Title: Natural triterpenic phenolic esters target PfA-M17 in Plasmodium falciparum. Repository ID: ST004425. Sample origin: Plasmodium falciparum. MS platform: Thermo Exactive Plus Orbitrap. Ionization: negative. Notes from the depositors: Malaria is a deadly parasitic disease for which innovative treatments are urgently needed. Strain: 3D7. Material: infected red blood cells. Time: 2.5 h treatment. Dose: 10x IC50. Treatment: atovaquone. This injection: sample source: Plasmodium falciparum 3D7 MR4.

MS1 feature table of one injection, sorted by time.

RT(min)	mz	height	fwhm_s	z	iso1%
19.43	576.402	6.7e5	4	-	-
19.43	666.542	5.4e5	4	-	-
19.43	573.485	5.3e5	5	-	-
19.43	569.490	5.1e5	4	-	-
19.44	647.537	1.4e6	4	1	42
19.44	555.474	1.2e6	5	1	41
19.44	624.532	1.1e6	4	1	35
19.44	367.246	1.0e6	4	-	-
19.44	553.459	8.5e5	5	1	34
19.44	537.464	6.9e5	6	-	-
19.44	683.496	6.1e5	4	-	-
19.44	485.432	6.1e5	6	-	-
19.45	386.327	4.0e6	4	-	-
19.45	611.537	1.6e6	4	1	34
19.45	723.564	1.2e6	4	1	50
19.45	362.284	1.2e6	6	1	25
19.45	649.491	1.0e6	4	-	-
19.45	688.490	8.4e5	3	-	-
19.45	721.549	8.0e5	4	-	-
19.45	597.521	7.7e5	6	-	-
19.45	623.500	6.6e5	5	-	-
19.45	640.563	6.2e5	6	-	-
19.45	640.527	5.9e5	4	-	-
19.46	313.213	3.7e6	7	1	18
19.46	320.223	2.9e6	6	1	19
19.46	668.486	1.9e6	4	1	37
19.46	694.574	1.6e6	4	1	46
19.46	402.340	1.3e6	5	-	-
19.46	408.310	6.8e5	7	-	-
19.47	667.502	5.2e6	5	1	39
19.47	357.276	3.3e6	6	1	22
19.47	329.244	2.7e6	8	1	17
19.47	356.208	2.5e6	7	1	22
19.47	363.229	2.2e6	7	1	21
19.47	716.485	1.8e6	4	1	46
19.47	681.517	1.8e6	4	1	44
19.47	652.492	1.3e6	4	1	55
19.47	665.486	1.2e6	4	1	47
19.47	719.533	1.2e6	5	1	40
19.47	409.307	1.1e6	10	1	29
19.47	665.522	1.1e6	4	1	34
19.47	543.224	8.6e5	4	-	-
19.47	579.474	8.1e5	3	-	-
19.47	333.218	7.7e5	6	-	-
19.47	681.480	7.5e5	6	1	41
19.47	656.486	7.5e5	6	1	32
19.47	690.506	6.8e5	3	-	-
19.47	707.496	6.8e5	4	1	40
19.47	431.312	6.6e5	19	-	-
19.47	739.559	6.4e5	5	-	-
19.47	557.490	5.6e5	4	-	-
19.48	473.285	2.1e6	6	1	23
19.48	568.433	2.0e6	4	1	30
19.48	408.239	2.0e6	6	1	28
19.48	527.479	1.6e6	4	1	36
19.48	634.480	1.4e6	4	1	37
19.48	662.584	1.3e6	4	1	40
19.48	429.277	8.5e5	5	-	-
19.48	403.237	6.1e5	6	-	-
19.48	779.626	5.7e5	4	-	-
19.48	723.528	5.5e5	4	-	-
19.48	614.438	5.3e5	6	-	-
19.49	260.187	5.1e6	4	1	13
19.49	593.526	2.4e6	5	1	39
19.49	411.359	2.0e6	6	1	24
19.49	472.288	1.1e6	6	-	-
19.50	435.286	3.0e6	6	1	26
19.50	703.538	2.3e6	4	1	37
19.50	369.312	1.1e6	6	-	-
19.50	263.213	7.2e5	5	-	-
19.50	663.470	7.1e5	6	1	43
19.50	475.125	5.1e5	6	2	50
19.51	294.219	4.2e6	5	1	18
19.51	325.202	2.5e6	10	1	17
19.51	691.500	9.2e5	6	1	44
19.51	417.333	7.1e5	5	-	-
19.51	543.474	5.5e5	3	-	-
19.51	336.218	1.7e6	7	1	19
19.51	357.228	1.0e6	11	-	-
19.51	384.275	9.8e5	6	-	-
19.51	355.297	7.6e5	8	-	-
19.51	359.211	6.7e5	4	-	-
19.51	499.375	6.6e5	7	-	-
19.51	483.380	6.1e5	5	-	-
19.51	737.545	5.4e5	7	-	-
19.51	364.261	5.2e5	7	-	-
19.52	335.270	5.0e6	5	1	21
19.52	295.203	5.0e6	6	1	16
19.52	323.234	2.8e6	6	1	18
19.52	336.229	6.2e5	4	-	-
19.52	372.250	6.2e5	14	-	-
19.52	301.249	5.5e5	5	-	-
19.53	526.386	2.6e6	3	1	33
19.54	636.532	4.7e6	5	1	43
19.54	609.459	3.9e6	4	1	34
19.54	280.179	1.5e6	4	-	-
19.54	634.443	1.4e6	3	1	33
19.54	441.406	9.7e5	5	-	-
19.54	413.266	9.6e5	25	-	-
19.54	605.428	8.7e5	3	-	-
19.54	702.506	7.0e5	4	-	-
19.54	451.318	6.3e5	6	-	-
19.54	427.245	5.7e5	4	-	-
19.54	483.308	5.6e5	6	-	-
19.55	536.371	4.4e6	4	1	30
19.55	355.260	3.0e6	8	1	22
19.55	294.208	2.5e6	6	1	18
19.55	318.229	2.3e6	6	1	19
19.55	349.250	1.7e6	6	1	22
19.55	338.234	1.6e6	50	-	-
19.55	606.413	8.2e5	4	-	-
19.55	552.402	7.8e5	6	-	-
19.55	469.328	6.9e5	5	-	-
19.55	258.207	5.9e5	5	-	-
19.55	550.386	5.6e5	6	-	-
19.56	409.271	2.3e6	6	1	27
19.56	401.302	2.2e6	7	1	22
19.56	620.428	2.0e6	3	1	31
19.56	316.228	1.4e6	4	1	23
19.56	422.291	1.4e6	4	-	-
19.56	590.418	1.3e6	3	-	-
19.56	644.464	1.3e6	4	1	40
19.56	484.412	1.1e6	6	1	31
19.56	265.181	6.8e5	7	-	-
19.56	341.281	6.8e5	7	-	-
19.56	594.412	6.5e5	13	-	-
19.56	295.239	6.1e5	6	-	-
19.56	364.213	6.1e5	23	-	-
19.56	415.354	5.4e5	12	-	-
19.56	287.206	5.4e5	5	-	-
19.56	659.464	5.4e5	2	-	-
19.57	661.553	3.0e6	4	1	43
19.57	370.215	2.0e6	4	1	26
19.57	566.417	1.6e6	8	1	28
19.57	285.126	1.4e6	4	-	-
19.57	474.391	1.3e6	7	1	29
19.57	625.516	1.1e6	4	-	-
19.57	561.391	1.0e6	11	-	-
19.57	648.459	9.4e5	6	1	35
19.57	343.224	8.6e5	8	-	-
19.57	615.438	8.5e5	3	-	-
19.57	622.443	7.2e5	8	-	-
19.57	427.354	6.6e5	7	-	-
19.57	342.210	5.6e5	4	-	-
19.57	669.486	5.4e5	3	-	-
19.58	350.234	5.0e6	5	1	23
19.58	385.307	4.6e6	4	1	21
19.58	633.448	3.7e6	3	1	36
19.58	597.412	1.5e6	4	1	33
19.58	410.255	1.4e6	6	-	-
19.58	565.422	1.1e6	4	-	-
19.58	400.234	1.0e6	10	-	-
19.58	649.444	1.0e6	3	-	-
19.58	633.496	7.5e5	3	-	-
19.58	372.259	6.5e5	22	-	-
19.58	747.564	6.0e5	3	-	-
19.58	713.580	6.0e5	3	-	-
19.58	525.355	5.3e5	8	-	-
19.59	360.220	2.5e6	4	-	-
19.59	404.227	1.7e6	4	-	-
19.59	598.444	1.6e6	6	1	36
19.59	591.438	8.3e5	6	-	-
19.59	403.230	7.6e5	4	-	-
19.59	527.370	6.9e5	4	-	-
19.59	386.211	6.6e5	6	-	-
19.59	450.347	6.3e5	7	-	-
19.60	279.160	4.0e6	4	1	18
19.60	603.438	3.6e6	4	1	39
19.60	401.338	2.3e6	6	-	-
19.60	555.401	1.3e6	4	1	35
19.60	322.239	8.4e5	6	-	-
19.60	318.209	6.9e5	4	-	-
19.60	274.202	6.4e5	7	-	-
19.61	567.401	3.8e6	5	1	35
19.61	346.223	3.7e6	5	1	17
19.61	358.260	3.1e6	6	1	18
19.61	438.359	2.6e6	7	1	28
19.61	619.433	1.8e6	4	-	-
19.61	569.417	1.7e6	4	1	29
19.61	580.433	1.0e6	8	1	39
19.61	316.249	9.0e5	6	-	-
19.61	624.459	8.7e5	8	1	33
19.61	535.412	6.4e5	6	-	-
19.61	603.485	6.3e5	4	-	-
19.61	652.454	5.1e5	7	-	-
19.61	618.448	5.1e5	6	-	-
19.62	579.402	2.2e6	6	1	29
19.62	525.391	2.2e6	4	1	32
19.62	335.211	1.7e6	17	-	-
19.62	636.459	1.1e6	7	1	33
19.62	683.569	1.0e6	4	1	40
19.62	620.464	8.0e5	6	-	-
19.62	608.464	5.4e5	7	-	-
19.63	568.433	4.4e6	5	1	34
19.63	638.475	2.2e6	4	1	38
19.63	374.216	1.9e6	5	-	-
19.63	594.449	1.4e6	6	1	32
19.63	330.209	1.1e6	4	-	-
19.63	392.244	9.0e5	13	-	-
19.63	553.423	7.7e5	6	-	-
